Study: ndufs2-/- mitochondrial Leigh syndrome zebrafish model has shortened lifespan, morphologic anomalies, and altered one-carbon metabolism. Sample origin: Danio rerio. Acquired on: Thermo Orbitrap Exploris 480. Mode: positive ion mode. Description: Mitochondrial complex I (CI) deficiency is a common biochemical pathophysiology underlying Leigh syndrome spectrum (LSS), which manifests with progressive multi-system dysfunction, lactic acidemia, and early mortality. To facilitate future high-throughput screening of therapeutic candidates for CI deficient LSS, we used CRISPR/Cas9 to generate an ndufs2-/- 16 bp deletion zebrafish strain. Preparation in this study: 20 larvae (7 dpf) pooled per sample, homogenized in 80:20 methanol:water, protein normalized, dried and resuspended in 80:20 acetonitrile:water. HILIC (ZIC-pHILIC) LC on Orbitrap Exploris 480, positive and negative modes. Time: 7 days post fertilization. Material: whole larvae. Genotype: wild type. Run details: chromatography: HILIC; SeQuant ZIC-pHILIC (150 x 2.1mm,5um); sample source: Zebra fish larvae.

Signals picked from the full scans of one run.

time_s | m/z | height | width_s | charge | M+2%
10 | 123.079 | 3.8e6 | 5 | - | -
40 | 212.096 | 8.0e6 | 7 | - | -
42 | 112.112 | 2.3e6 | 7 | - | -
42 | 170.129 | 1.9e6 | 10 | - | -
44 | 212.095 | 9.1e6 | 11 | 1 | 4
44 | 118.086 | 2.4e6 | 20 | - | -
44 | 122.081 | 1.8e6 | 14 | 1 | -
48 | 577.520 | 2.7e6 | 6 | 1 | -
50 | 637.306 | 2.5e7 | 6 | 1 | 7
50 | 654.333 | 1.3e7 | 6 | 1 | 6
50 | 625.541 | 7.2e6 | 6 | 1 | 8
50 | 660.578 | 6.0e6 | 6 | 1 | -
50 | 313.274 | 4.9e6 | 6 | 1 | -
50 | 695.359 | 4.8e6 | 7 | 1 | -
50 | 520.510 | 3.5e6 | 6 | 1 | -
50 | 556.531 | 3.2e6 | 6 | 1 | 62
50 | 688.609 | 3.0e6 | 6 | 1 | -
50 | 653.572 | 3.0e6 | 6 | 1 | -
50 | 341.306 | 3.0e6 | 6 | - | -
50 | 665.533 | 2.4e6 | 6 | 1 | -
50 | 551.504 | 2.2e6 | 6 | - | -
50 | 210.134 | 2.1e6 | 19 | - | -
50 | 171.113 | 2.0e6 | 12 | - | -
50 | 538.520 | 1.9e6 | 6 | - | -
50 | 387.311 | 1.8e6 | 7 | - | -
51 | 473.265 | 7.9e6 | 7 | 1 | -
51 | 453.168 | 7.8e6 | 7 | 1 | -
51 | 437.194 | 4.1e6 | 6 | 1 | -
51 | 355.285 | 2.0e6 | 7 | 1 | -
52 | 415.212 | 4.2e7 | 7 | 1 | 2
52 | 432.239 | 1.4e7 | 9 | 1 | -
52 | 783.574 | 6.0e6 | 4 | 1 | -
52 | 281.139 | 1.8e6 | 9 | - | -
54 | 878.571 | 1.0e7 | 10 | 1 | 13
54 | 852.555 | 3.9e6 | 14 | 1 | -
54 | 400.379 | 3.7e6 | 9 | 1 | -
54 | 372.348 | 3.2e6 | 10 | 1 | -
55 | 806.570 | 1.7e8 | 13 | 1 | 10
55 | 834.602 | 4.4e7 | 14 | 1 | 13
55 | 780.555 | 3.4e7 | 13 | 1 | -
